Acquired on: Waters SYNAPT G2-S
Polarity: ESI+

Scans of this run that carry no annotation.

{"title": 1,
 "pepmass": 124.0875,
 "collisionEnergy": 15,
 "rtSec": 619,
 "x": [110.004, 115.875, 116.018, 117.912, 124.089],
 "int": [21, 34, 38, 30, 100]}

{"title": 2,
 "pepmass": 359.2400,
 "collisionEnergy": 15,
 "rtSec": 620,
 "x": [111.017, 133.893, 135.083, 158.970, 211.136, 238.105, 251.117, 268.302, 325.234, 359.242],
 "int": [5, 5, 7, 3, 4, 3, 4, 6, 5, 100]}

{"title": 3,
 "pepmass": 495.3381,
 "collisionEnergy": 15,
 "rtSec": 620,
 "x": [158.033, 168.981, 198.867, 295.081, 397.448, 428.216, 451.127, 457.331, 495.332, 495.344],
 "int": [13, 13, 12, 15, 18, 11, 11, 12, 57, 100]}

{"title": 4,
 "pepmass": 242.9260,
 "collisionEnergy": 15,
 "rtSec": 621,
 "x": [129.068, 148.086, 158.046, 160.111, 161.110, 179.057, 184.112, 191.069, 201.115, 213.143],
 "int": [61, 57, 54, 54, 70, 57, 52, 100, 50, 57]}

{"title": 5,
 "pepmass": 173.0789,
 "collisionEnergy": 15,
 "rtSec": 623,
 "x": [102.903, 121.837, 122.071, 132.049, 133.062, 134.080, 137.903, 138.003, 158.096, 164.954],
 "int": [78, 43, 43, 54, 100, 45, 63, 47, 65, 90]}

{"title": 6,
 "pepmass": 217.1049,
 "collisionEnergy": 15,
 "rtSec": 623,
 "x": [118.076, 135.070, 136.111, 143.075, 148.028, 154.063, 157.077, 161.060, 162.100, 217.108],
 "int": [38, 48, 82, 37, 38, 49, 51, 44, 44, 100]}

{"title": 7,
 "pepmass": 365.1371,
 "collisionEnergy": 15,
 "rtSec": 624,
 "x": [100.110, 118.060, 131.089, 132.840, 139.012, 213.060, 233.105, 258.018, 323.166, 365.133],
 "int": [34, 50, 100, 29, 31, 48, 56, 31, 31, 87]}

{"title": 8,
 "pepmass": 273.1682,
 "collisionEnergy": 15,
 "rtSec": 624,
 "x": [108.044, 120.057, 132.081, 145.091, 160.116, 163.092, 201.047, 202.047, 234.137, 273.167],
 "int": [24, 39, 26, 29, 37, 44, 24, 22, 26, 100]}

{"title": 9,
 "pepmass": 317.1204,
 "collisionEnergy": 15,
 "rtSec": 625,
 "x": [140.109, 160.078, 198.129, 217.117, 248.120, 276.207, 277.148, 279.152, 303.145, 317.123],
 "int": [35, 23, 61, 43, 21, 23, 21, 20, 18, 100]}

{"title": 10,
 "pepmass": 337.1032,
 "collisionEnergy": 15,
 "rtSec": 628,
 "x": [113.073, 129.072, 130.861, 165.114, 174.130, 205.085, 213.113, 242.168, 259.326, 266.251],
 "int": [65, 84, 81, 62, 81, 62, 62, 62, 92, 100]}

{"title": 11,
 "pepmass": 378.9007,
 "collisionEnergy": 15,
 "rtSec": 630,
 "x": [106.954, 133.951, 147.094, 184.888, 184.979, 212.122, 225.115, 242.853, 315.731, 376.102],
 "int": [58, 47, 50, 87, 74, 58, 63, 58, 79, 100]}

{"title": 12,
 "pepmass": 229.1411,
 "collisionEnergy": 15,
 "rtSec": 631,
 "x": [105.046, 107.062, 146.080, 146.096, 148.085, 173.108, 189.115, 189.139, 210.087, 219.228],
 "int": [100, 60, 78, 48, 86, 84, 72, 52, 68, 56]}

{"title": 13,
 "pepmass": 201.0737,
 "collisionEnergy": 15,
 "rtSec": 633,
 "x": [107.031, 118.041, 126.048, 130.040, 144.079, 160.097, 162.128, 180.091, 182.116, 188.096],
 "int": [56, 86, 54, 80, 100, 63, 97, 66, 69, 88]}

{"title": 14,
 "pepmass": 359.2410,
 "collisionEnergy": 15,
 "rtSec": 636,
 "x": [104.010, 104.058, 189.052, 212.046, 225.024, 241.180, 246.127, 340.361, 359.236, 359.242],
 "int": [4, 10, 8, 5, 4, 5, 6, 6, 100, 96]}

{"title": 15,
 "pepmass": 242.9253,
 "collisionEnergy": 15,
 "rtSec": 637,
 "x": [120.055, 143.069, 170.100, 174.103, 182.085, 183.082, 213.110, 217.139, 226.086, 229.152],
 "int": [49, 49, 100, 49, 38, 41, 39, 51, 49, 39]}

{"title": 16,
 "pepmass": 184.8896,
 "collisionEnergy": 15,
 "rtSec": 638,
 "x": [104.045, 125.086, 126.092, 127.092, 156.082, 171.099, 172.099],
 "int": [60, 33, 84, 100, 53, 37, 72]}

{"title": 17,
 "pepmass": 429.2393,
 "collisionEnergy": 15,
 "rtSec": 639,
 "x": [170.014, 182.072, 205.989, 302.024, 311.295, 325.237, 325.889, 339.304, 373.680, 382.174],
 "int": [41, 27, 29, 27, 100, 25, 35, 35, 26, 35]}

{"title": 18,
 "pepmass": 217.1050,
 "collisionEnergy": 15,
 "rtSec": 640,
 "x": [123.118, 133.079, 134.098, 142.909, 146.096, 173.096, 173.105, 174.129, 200.082, 217.106],
 "int": [69, 86, 100, 89, 56, 58, 55, 56, 78, 82]}

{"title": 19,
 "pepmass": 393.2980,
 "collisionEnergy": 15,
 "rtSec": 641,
 "x": [150.029, 184.890, 198.865, 217.086, 264.070, 272.148, 277.975, 320.205, 364.312, 393.298],
 "int": [3, 2, 3, 5, 3, 3, 3, 3, 3, 100]}

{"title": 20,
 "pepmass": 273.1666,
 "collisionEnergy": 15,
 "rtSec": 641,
 "x": [105.041, 131.062, 143.008, 195.077, 201.045, 215.090, 225.121, 231.126, 258.058, 273.164],
 "int": [28, 47, 100, 55, 29, 34, 28, 33, 45, 72]}

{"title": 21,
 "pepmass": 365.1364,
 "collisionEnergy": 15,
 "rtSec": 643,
 "x": [115.897, 180.098, 221.881, 288.773, 321.975, 322.942, 335.667, 347.046, 355.244, 360.235],
 "int": [51, 60, 78, 67, 63, 60, 100, 62, 51, 86]}

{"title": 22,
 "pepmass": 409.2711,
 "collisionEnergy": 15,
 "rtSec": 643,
 "x": [173.177, 182.893, 216.838, 238.908, 251.187, 270.134, 296.817, 343.227, 385.254, 402.457],
 "int": [82, 52, 68, 74, 54, 62, 100, 92, 96, 62]}

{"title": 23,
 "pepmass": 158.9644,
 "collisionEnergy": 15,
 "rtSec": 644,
 "x": [121.074, 130.065, 140.050, 141.089, 144.076, 146.072, 146.126],
 "int": [43, 100, 41, 68, 51, 59, 51]}

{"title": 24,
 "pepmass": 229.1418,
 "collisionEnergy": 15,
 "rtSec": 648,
 "x": [130.948, 131.061, 134.070, 145.091, 148.086, 161.114, 188.142, 190.100, 217.837, 229.143],
 "int": [100, 40, 57, 34, 99, 36, 72, 35, 44, 44]}

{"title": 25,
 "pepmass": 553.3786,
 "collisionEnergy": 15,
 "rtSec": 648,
 "x": [184.981, 199.129, 358.072, 429.145, 434.171, 457.247, 465.429, 505.545, 512.290, 553.379],
 "int": [5, 4, 3, 5, 3, 7, 4, 5, 3, 100]}

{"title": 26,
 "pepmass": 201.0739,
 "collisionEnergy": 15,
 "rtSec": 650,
 "x": [102.048, 105.068, 106.066, 121.087, 132.082, 146.060, 146.063, 159.106, 186.102, 201.074],
 "int": [39, 46, 38, 53, 50, 35, 100, 41, 34, 36]}

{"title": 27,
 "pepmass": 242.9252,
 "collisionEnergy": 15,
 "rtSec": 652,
 "x": [117.060, 124.088, 143.074, 145.087, 146.098, 181.090, 187.946, 189.115, 200.101, 215.157],
 "int": [36, 100, 26, 44, 41, 27, 36, 29, 28, 25]}

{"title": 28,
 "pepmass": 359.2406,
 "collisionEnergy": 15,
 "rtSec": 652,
 "x": [166.951, 184.890, 185.110, 227.124, 264.116, 281.248, 313.203, 314.200, 356.350, 359.240],
 "int": [3, 4, 7, 3, 3, 3, 4, 5, 9, 100]}

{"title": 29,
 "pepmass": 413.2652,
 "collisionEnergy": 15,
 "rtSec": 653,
 "x": [142.946, 152.956, 171.155, 174.898, 194.964, 238.950, 272.052, 316.264, 356.032, 413.266],
 "int": [71, 57, 66, 100, 88, 79, 50, 60, 93, 50]}

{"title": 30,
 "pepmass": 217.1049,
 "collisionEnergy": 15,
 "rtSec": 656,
 "x": [107.063, 108.083, 120.084, 124.087, 131.066, 143.079, 158.073, 161.111, 176.112, 206.875],
 "int": [75, 42, 100, 53, 38, 43, 37, 38, 62, 47]}
